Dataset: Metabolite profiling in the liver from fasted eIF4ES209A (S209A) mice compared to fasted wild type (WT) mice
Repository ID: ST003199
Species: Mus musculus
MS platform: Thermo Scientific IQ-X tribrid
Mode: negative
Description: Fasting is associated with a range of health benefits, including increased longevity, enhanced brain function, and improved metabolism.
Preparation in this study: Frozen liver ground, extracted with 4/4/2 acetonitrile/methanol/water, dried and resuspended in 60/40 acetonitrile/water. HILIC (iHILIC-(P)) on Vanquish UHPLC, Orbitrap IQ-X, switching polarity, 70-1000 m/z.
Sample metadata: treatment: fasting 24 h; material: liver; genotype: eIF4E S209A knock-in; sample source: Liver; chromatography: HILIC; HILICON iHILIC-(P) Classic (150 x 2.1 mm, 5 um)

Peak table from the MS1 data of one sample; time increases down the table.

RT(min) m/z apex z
4.24 333.094 4.0e4 -
4.24 230.115 3.9e4 -
4.24 116.039 3.6e4 -
4.24 111.026 3.2e4 -
4.24 580.326 2.9e4 -
4.24 524.279 2.5e4 1
4.24 244.040 2.3e4 -
4.24 333.058 2.0e4 -
4.24 433.236 2.0e4 -
4.24 182.046 1.9e4 -
4.24 696.349 1.7e4 -
4.24 537.332 1.7e4 -
4.24 568.269 1.6e4 1
4.24 303.084 1.6e4 -
4.24 525.088 1.6e4 -
4.24 225.052 1.5e4 -
4.24 285.073 1.5e4 -
4.24 265.148 1.5e4 -
4.24 289.068 1.5e4 -
4.24 582.341 1.4e4 -
4.24 766.426 1.4e4 -
4.24 476.279 1.4e4 -
4.27 110.025 1.9e5 1
4.27 454.151 1.9e5 1
4.27 296.617 1.2e5 -
4.27 172.098 1.1e5 1
4.27 360.105 1.1e5 1
4.27 263.077 1.0e5 1
4.27 218.104 8.9e4 -
4.27 116.929 8.5e4 -
4.27 265.044 8.4e4 1
4.27 512.269 8.2e4 -
4.27 498.290 8.1e4 -
4.27 243.077 7.2e4 -
4.27 243.051 6.3e4 -
4.27 96.960 6.2e4 -
4.27 178.051 5.9e4 -
4.27 187.007 5.6e4 -
4.27 178.018 5.2e4 -
4.27 170.997 5.1e4 -
